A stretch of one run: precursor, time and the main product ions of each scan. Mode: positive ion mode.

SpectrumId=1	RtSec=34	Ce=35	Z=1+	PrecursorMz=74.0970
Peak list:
[74.0971, 1.000]
[56.0503, 0.034]
$$$$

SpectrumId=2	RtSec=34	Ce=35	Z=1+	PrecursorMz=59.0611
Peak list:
[59.0611, 1.000]
[58.0659, 0.108]
[57.9430, 0.008]
$$$$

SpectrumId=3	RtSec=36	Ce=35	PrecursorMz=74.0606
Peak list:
[74.0607, 1.000]
[56.0502, 0.808]
$$$$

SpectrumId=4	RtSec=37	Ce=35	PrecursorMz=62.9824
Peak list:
[62.9825, 1.000]
[60.6014, 0.096]
[54.9131, 0.085]
[54.1859, 0.077]
$$$$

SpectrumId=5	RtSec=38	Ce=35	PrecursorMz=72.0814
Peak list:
[72.0815, 1.000]
[55.0550, 0.628]
[56.0503, 0.367]
[57.0581, 0.237]
[53.0393, 0.040]
[62.6489, 0.038]
[67.7613, 0.038]
[65.1152, 0.035]
[67.7757, 0.034]
[65.1751, 0.030]
[65.1300, 0.029]
[65.6054, 0.028]
[65.1543, 0.026]
[67.5931, 0.025]
$$$$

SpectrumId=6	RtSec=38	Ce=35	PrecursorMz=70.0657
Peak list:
[70.0658, 1.000]
[65.0861, 0.055]
[65.0736, 0.051]
[53.0394, 0.049]
[65.0410, 0.048]
[67.7021, 0.046]
[61.4371, 0.046]
[65.0824, 0.046]
$$$$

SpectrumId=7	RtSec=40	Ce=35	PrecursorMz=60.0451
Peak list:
[60.0451, 1.000]
[57.9101, 0.036]
[54.1419, 0.032]
$$$$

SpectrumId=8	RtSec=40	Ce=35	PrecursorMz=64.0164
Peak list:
[60.3506, 1.000]
[60.2531, 0.932]
[60.2864, 0.852]
[56.8184, 0.828]
[57.1262, 0.754]
$$$$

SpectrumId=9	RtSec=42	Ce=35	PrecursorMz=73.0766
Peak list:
[56.0503, 1.000]
[73.0767, 0.582]
[55.0550, 0.175]
[57.0581, 0.068]
[55.8784, 0.024]
[53.8827, 0.023]
[60.1554, 0.022]
[60.1763, 0.022]
[53.8845, 0.021]
$$$$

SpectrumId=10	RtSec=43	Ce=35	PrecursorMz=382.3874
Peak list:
[321.3148, 1.000]
[338.3409, 0.993]
[193.1333, 0.945]
[304.8742, 0.722]
[54.0127, 0.643]
[249.9936, 0.631]
[374.3295, 0.630]
[241.0058, 0.619]
[94.9116, 0.611]
[165.0323, 0.603]
[56.0237, 0.582]
[71.0860, 0.581]
[329.2472, 0.572]
[123.1167, 0.571]
$$$$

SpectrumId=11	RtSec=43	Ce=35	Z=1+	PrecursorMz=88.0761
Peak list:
[88.0762, 1.000]
[70.0658, 0.070]
[71.0499, 0.010]
$$$$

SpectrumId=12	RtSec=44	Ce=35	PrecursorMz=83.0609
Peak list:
[83.0609, 1.000]
[56.0502, 0.057]
[65.0919, 0.028]
[64.9532, 0.018]
$$$$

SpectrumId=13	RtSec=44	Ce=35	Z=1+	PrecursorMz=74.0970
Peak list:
[74.0971, 1.000]
[56.0503, 0.061]
[58.0295, 0.007]
[57.0342, 0.006]
[57.0536, 0.005]
$$$$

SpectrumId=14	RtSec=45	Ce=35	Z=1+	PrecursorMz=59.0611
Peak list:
[59.0611, 1.000]
[58.0659, 0.038]
$$$$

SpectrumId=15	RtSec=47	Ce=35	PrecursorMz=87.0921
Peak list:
[70.0658, 1.000]
[87.0922, 0.575]
[64.9467, 0.140]
[54.0507, 0.109]
[54.0489, 0.105]
$$$$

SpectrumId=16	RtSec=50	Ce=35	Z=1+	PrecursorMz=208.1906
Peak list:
[191.0925, 1.000]
[83.0610, 0.915]
[173.1323, 0.641]
[113.0713, 0.626]
[74.9948, 0.598]
[56.9675, 0.568]
$$$$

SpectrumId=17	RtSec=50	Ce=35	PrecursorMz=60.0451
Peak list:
[60.0452, 1.000]
[56.1107, 0.031]
[56.1072, 0.031]
[54.1491, 0.029]
[56.1091, 0.027]
[54.1218, 0.026]
[56.1638, 0.024]
[54.1595, 0.024]
$$$$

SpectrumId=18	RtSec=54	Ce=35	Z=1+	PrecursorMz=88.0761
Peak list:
[88.0762, 1.000]
[70.0658, 0.079]
[72.0450, 0.018]
[71.0770, 0.007]
[83.9844, 0.007]
$$$$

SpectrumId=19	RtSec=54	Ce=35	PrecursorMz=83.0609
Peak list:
[83.0610, 1.000]
[56.0503, 0.063]
[65.0034, 0.024]
[64.9436, 0.018]
$$$$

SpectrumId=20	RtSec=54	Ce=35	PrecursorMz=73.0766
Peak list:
[56.0503, 1.000]
[73.0767, 0.503]
[55.0550, 0.161]
[57.0581, 0.094]
[60.3354, 0.036]
[58.0963, 0.031]
[55.9677, 0.028]
[54.8102, 0.027]
[55.9966, 0.027]
[70.5612, 0.026]
[55.0743, 0.024]
[58.1066, 0.024]
$$$$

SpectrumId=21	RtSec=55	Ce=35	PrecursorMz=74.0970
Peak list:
[74.0971, 1.000]
[56.0502, 0.075]
[57.0343, 0.009]
[71.9688, 0.006]
[64.9469, 0.005]
$$$$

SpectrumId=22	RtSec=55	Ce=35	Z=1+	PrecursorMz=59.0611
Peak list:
[59.0611, 1.000]
[58.0659, 0.026]
$$$$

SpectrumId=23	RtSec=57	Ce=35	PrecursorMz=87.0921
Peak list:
[70.0658, 1.000]
[87.0921, 0.282]
[76.9228, 0.108]
[67.9820, 0.102]
[73.0322, 0.100]
$$$$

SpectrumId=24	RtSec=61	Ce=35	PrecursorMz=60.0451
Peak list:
[59.0611, 1.000]
[60.0452, 0.434]
[60.0564, 0.087]
[60.0815, 0.052]
[60.1097, 0.013]
[60.0188, 0.011]
[60.2260, 0.011]
[59.9212, 0.010]
$$$$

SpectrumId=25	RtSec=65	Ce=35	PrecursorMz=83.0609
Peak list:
[83.0609, 1.000]
[56.0503, 0.051]
[55.0550, 0.023]
[70.9858, 0.021]
[64.9911, 0.020]
$$$$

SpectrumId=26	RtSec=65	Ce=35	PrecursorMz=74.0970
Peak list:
[74.0971, 1.000]
[56.0502, 0.106]
[57.0343, 0.009]
[58.0295, 0.008]
[65.0122, 0.007]
[53.9723, 0.007]
$$$$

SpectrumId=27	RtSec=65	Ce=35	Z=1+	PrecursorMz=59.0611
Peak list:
[59.0611, 1.000]
[50.0111, 0.007]
$$$$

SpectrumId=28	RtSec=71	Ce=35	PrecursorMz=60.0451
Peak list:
[60.0452, 1.000]
[57.8765, 0.032]
[51.6748, 0.025]
$$$$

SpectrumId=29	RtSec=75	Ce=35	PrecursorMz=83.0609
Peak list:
[83.0610, 1.000]
[64.9149, 0.032]
[64.9643, 0.025]
[55.0550, 0.022]
[60.0189, 0.022]
$$$$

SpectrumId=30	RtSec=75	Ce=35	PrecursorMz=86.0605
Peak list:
[86.0606, 1.000]
[70.0659, 0.108]
[58.0659, 0.099]
[54.0600, 0.092]
[58.0390, 0.085]
[55.9882, 0.084]
[55.9478, 0.081]
$$$$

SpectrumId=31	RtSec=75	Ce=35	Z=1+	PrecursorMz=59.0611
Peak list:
[59.0611, 1.000]
[58.0659, 0.022]
$$$$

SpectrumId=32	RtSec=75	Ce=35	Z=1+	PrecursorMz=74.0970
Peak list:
[74.0971, 1.000]
[56.0503, 0.097]
[57.0456, 0.012]
[57.0343, 0.012]
[65.0595, 0.009]
[65.0845, 0.009]
[58.0000, 0.008]
$$$$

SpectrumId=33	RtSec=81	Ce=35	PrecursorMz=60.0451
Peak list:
[60.0451, 1.000]
[54.0046, 0.025]
$$$$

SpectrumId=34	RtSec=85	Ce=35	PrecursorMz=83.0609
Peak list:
[83.0610, 1.000]
[56.0503, 0.056]
[50.0342, 0.029]
[80.0057, 0.027]
[51.9954, 0.024]
$$$$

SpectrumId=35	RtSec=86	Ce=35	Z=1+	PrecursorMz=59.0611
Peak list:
[59.0611, 1.000]
[50.0458, 0.008]
[52.0748, 0.007]
[50.0503, 0.007]
$$$$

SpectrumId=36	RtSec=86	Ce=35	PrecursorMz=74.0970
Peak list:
[74.0971, 1.000]
[56.0502, 0.092]
[67.6478, 0.014]
[65.0213, 0.011]
[67.5880, 0.010]
[65.0172, 0.010]
[65.0193, 0.010]
[54.9888, 0.010]
[65.0956, 0.009]
$$$$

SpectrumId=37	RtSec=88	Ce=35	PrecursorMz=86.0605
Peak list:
[86.0606, 1.000]
[70.0659, 0.236]
[58.0660, 0.149]
[65.0686, 0.113]
[64.9770, 0.113]
[62.0364, 0.110]
[65.0705, 0.104]
$$$$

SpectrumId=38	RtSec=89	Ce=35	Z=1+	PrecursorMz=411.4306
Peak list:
[74.0608, 1.000]
[74.0971, 0.871]
[65.0245, 0.402]
[56.0777, 0.349]
[144.9636, 0.296]
[325.9528, 0.292]
$$$$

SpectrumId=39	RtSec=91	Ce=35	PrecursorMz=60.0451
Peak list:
[60.0451, 1.000]
[58.3136, 0.034]
[56.2584, 0.033]
[58.3366, 0.030]
[51.5737, 0.028]
[52.3305, 0.028]
[58.3969, 0.026]
[58.3347, 0.025]
[56.4162, 0.025]
[56.2622, 0.025]
[56.2826, 0.024]
[50.4940, 0.024]
[56.2102, 0.024]
[57.8936, 0.023]
$$$$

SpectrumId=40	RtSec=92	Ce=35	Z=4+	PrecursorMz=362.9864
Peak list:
[202.1073, 1.000]
[123.1171, 0.517]
[143.0940, 0.485]
[216.1228, 0.266]
[145.0496, 0.261]
[102.0917, 0.213]
[304.8731, 0.207]
[284.6831, 0.196]
[184.1335, 0.187]
[284.1854, 0.151]
[202.9372, 0.151]
[285.1852, 0.128]
[245.1499, 0.127]
[193.1386, 0.106]
$$$$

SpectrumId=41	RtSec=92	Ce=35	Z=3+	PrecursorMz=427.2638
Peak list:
[202.1074, 1.000]
[216.1230, 0.620]
[123.1170, 0.575]
[143.0942, 0.344]
[145.0496, 0.250]
[250.1544, 0.217]
[284.6830, 0.212]
[159.0653, 0.208]
[326.2689, 0.202]
[326.7700, 0.179]
[184.1333, 0.160]
[311.2942, 0.153]
[285.1830, 0.140]
[284.1854, 0.135]
$$$$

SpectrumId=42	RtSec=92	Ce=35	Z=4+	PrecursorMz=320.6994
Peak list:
[202.1073, 1.000]
[123.1171, 0.787]
[143.0941, 0.781]
[216.1231, 0.517]
[303.3044, 0.503]
[95.0859, 0.488]
[109.1015, 0.386]
[250.1540, 0.380]
[97.1017, 0.367]
[135.1170, 0.291]
[184.1335, 0.275]
[145.0497, 0.261]
[121.1014, 0.192]
[111.1171, 0.189]
$$$$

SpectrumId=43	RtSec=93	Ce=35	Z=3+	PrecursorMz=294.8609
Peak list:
[202.1073, 1.000]
[123.1170, 0.868]
[143.0941, 0.775]
[216.1230, 0.463]
[102.0917, 0.402]
[193.1384, 0.285]
[302.1963, 0.284]
[223.4876, 0.269]
[81.0705, 0.257]
[145.0495, 0.255]
[114.5654, 0.220]
[250.1548, 0.214]
[190.1245, 0.188]
[84.0813, 0.168]
$$$$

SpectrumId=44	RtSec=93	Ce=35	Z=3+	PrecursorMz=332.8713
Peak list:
[202.1073, 1.000]
[216.1230, 0.781]
[143.0941, 0.754]
[123.1170, 0.729]
[250.1542, 0.378]
[190.1247, 0.308]
[244.1332, 0.305]
[159.0652, 0.288]
[145.0496, 0.265]
[416.2277, 0.258]
[81.0705, 0.227]
[223.0637, 0.195]
[227.1390, 0.156]
[114.5655, 0.152]
$$$$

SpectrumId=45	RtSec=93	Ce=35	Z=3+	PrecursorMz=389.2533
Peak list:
[202.1073, 1.000]
[123.1170, 0.625]
[216.1229, 0.469]
[143.0941, 0.443]
[223.0636, 0.277]
[102.0917, 0.260]
[193.1385, 0.251]
[225.0427, 0.249]
[184.1331, 0.248]
[299.0618, 0.219]
[284.6831, 0.217]
[84.0813, 0.199]
[284.1855, 0.191]
[145.0497, 0.182]
$$$$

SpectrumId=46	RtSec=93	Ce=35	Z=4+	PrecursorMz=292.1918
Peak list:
[202.1074, 1.000]
[123.1170, 0.661]
[143.0941, 0.614]
[216.1231, 0.308]
[102.0917, 0.237]
[193.1387, 0.237]
[81.0704, 0.236]
[145.0496, 0.218]
[245.1496, 0.186]
[184.1331, 0.184]
[250.1542, 0.167]
[114.5655, 0.162]
[302.1959, 0.123]
[243.1467, 0.117]
$$$$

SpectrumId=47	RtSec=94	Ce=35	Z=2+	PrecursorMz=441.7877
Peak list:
[202.1073, 1.000]
[216.1230, 0.798]
[123.1170, 0.712]
[334.7272, 0.663]
[102.0917, 0.489]
[441.7878, 0.448]
[184.1332, 0.399]
[284.6827, 0.322]
[84.0813, 0.307]
[81.0705, 0.268]
[104.0710, 0.260]
[335.2292, 0.227]
[120.0576, 0.223]
[285.1830, 0.222]
$$$$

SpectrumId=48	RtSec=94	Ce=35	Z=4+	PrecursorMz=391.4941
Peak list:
[149.0234, 1.000]
[202.1073, 0.754]
[216.1231, 0.396]
[143.0941, 0.369]
[123.1170, 0.369]
[284.6836, 0.188]
[250.1542, 0.184]
[145.0495, 0.180]
[184.1334, 0.147]
[285.1830, 0.127]
[159.0652, 0.116]
[167.0340, 0.099]
[284.1854, 0.096]
[416.2280, 0.091]
$$$$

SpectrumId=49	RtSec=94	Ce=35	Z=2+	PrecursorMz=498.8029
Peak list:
[216.1230, 1.000]
[202.1074, 0.641]
[123.1170, 0.529]
[391.7433, 0.301]
[284.6833, 0.264]
[159.0652, 0.250]
[84.0813, 0.204]
[285.1826, 0.194]
[81.0705, 0.170]
[184.1332, 0.166]
[392.2446, 0.161]
[284.1856, 0.155]
[498.8033, 0.146]
[145.0497, 0.110]
$$$$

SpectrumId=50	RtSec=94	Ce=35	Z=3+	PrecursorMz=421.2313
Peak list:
[202.1074, 1.000]
[123.1171, 0.600]
[216.1231, 0.517]
[143.0941, 0.471]
[118.0688, 0.299]
[250.1545, 0.266]
[318.1726, 0.263]
[198.0253, 0.241]
[184.1333, 0.225]
[601.3506, 0.209]
[159.0650, 0.179]
[284.6823, 0.165]
[202.1671, 0.161]
[145.0496, 0.156]
$$$$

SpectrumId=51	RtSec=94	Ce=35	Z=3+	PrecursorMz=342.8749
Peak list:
[202.1073, 1.000]
[123.1170, 0.798]
[143.0941, 0.761]
[145.0495, 0.423]
[216.1230, 0.419]
[81.0704, 0.304]
[157.0133, 0.257]
[102.0916, 0.194]
[139.0026, 0.190]
[245.1496, 0.189]
[159.0652, 0.180]
[346.1493, 0.168]
[84.0813, 0.164]
[246.1334, 0.147]
$$$$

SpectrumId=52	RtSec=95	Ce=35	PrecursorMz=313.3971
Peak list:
[202.1074, 1.000]
[143.0941, 0.746]
[123.1170, 0.540]
[216.1230, 0.311]
[145.0495, 0.265]
[184.1331, 0.219]
[250.1541, 0.194]
[245.1496, 0.149]
[243.1466, 0.144]
[227.1390, 0.119]
[159.0650, 0.115]
[190.1244, 0.106]
[114.5656, 0.105]
[284.1855, 0.093]
$$$$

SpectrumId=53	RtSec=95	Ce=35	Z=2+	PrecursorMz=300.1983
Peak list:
[202.1074, 1.000]
[123.1170, 0.904]
[143.0942, 0.771]
[193.1385, 0.711]
[216.1231, 0.466]
[102.0918, 0.464]
[81.0705, 0.354]
[120.0578, 0.324]
[250.1544, 0.314]
[145.0496, 0.261]
[159.0653, 0.237]
[114.5655, 0.186]
[245.1496, 0.173]
[300.1985, 0.166]
$$$$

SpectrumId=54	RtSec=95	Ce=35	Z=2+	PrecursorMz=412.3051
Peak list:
[202.1074, 1.000]
[312.2531, 0.910]
[283.2631, 0.560]
[123.1170, 0.525]
[340.3209, 0.422]
[312.7548, 0.352]
[145.0495, 0.254]
[184.1333, 0.207]
[81.0704, 0.204]
[102.0918, 0.196]
[324.2164, 0.156]
[84.0814, 0.135]
[140.1436, 0.130]
[143.0943, 0.110]
$$$$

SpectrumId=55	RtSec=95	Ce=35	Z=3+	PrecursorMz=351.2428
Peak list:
[202.1073, 1.000]
[123.1170, 0.687]
[143.0941, 0.469]
[102.0918, 0.386]
[193.1385, 0.351]
[81.0704, 0.230]
[145.0496, 0.205]
[184.1331, 0.197]
[284.1854, 0.190]
[284.6830, 0.173]
[302.1958, 0.173]
[84.0813, 0.158]
[120.0576, 0.151]
[216.1231, 0.149]
$$$$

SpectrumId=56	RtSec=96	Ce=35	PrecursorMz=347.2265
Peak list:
[202.1073, 1.000]
[143.0941, 0.610]
[123.1170, 0.494]
[216.1230, 0.387]
[145.0496, 0.239]
[184.1332, 0.234]
[250.1543, 0.172]
[245.1496, 0.165]
[284.6830, 0.157]
[193.1385, 0.157]
[284.1857, 0.149]
[159.0653, 0.122]
[227.1390, 0.117]
[285.1820, 0.109]
$$$$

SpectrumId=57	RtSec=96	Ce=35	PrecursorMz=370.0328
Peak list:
[202.1073, 1.000]
[143.0940, 0.526]
[216.1230, 0.299]
[145.0495, 0.220]
[184.1333, 0.178]
[284.6832, 0.171]
[284.1855, 0.145]
[340.3210, 0.137]
[250.1542, 0.132]
[245.1494, 0.132]
[285.1827, 0.101]
[324.2166, 0.100]
[143.5960, 0.096]
[283.2629, 0.096]
$$$$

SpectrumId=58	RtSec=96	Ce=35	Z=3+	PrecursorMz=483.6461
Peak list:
[202.1074, 1.000]
[216.1231, 0.517]
[123.1170, 0.497]
[284.6832, 0.364]
[284.1856, 0.294]
[184.1333, 0.273]
[285.1818, 0.264]
[102.0918, 0.260]
[485.2860, 0.244]
[334.7274, 0.211]
[483.6466, 0.203]
[412.2730, 0.166]
[585.3736, 0.155]
[143.0942, 0.152]
$$$$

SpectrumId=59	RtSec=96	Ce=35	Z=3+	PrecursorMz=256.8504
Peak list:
[102.0918, 1.000]
[202.1075, 0.961]
[123.1171, 0.928]
[193.1393, 0.812]
[143.0942, 0.783]
[302.1961, 0.747]
[212.0953, 0.380]
[345.2385, 0.331]
[145.0497, 0.305]
[81.0706, 0.288]
[239.1390, 0.273]
[223.4878, 0.222]
[304.8781, 0.210]
[202.6737, 0.208]
$$$$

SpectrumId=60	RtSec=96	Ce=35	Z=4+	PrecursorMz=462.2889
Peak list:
[202.1074, 1.000]
[216.1231, 0.616]
[143.0942, 0.279]
[284.6833, 0.278]
[184.1333, 0.255]
[284.1856, 0.210]
[485.2859, 0.189]
[250.1545, 0.183]
[159.0652, 0.173]
[285.1820, 0.171]
[145.0497, 0.165]
[699.4062, 0.109]
[245.1496, 0.102]
[416.2279, 0.102]
$$$$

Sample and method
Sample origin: Bacteroides fragilis
Instrument: Thermo Q-Exactive HF
Material: microbial cells
Strain: ATCC 25285
Method: HILIC-HRMS
Time: 24 h
Treatment: 13C-labelled inulin tracer
Study: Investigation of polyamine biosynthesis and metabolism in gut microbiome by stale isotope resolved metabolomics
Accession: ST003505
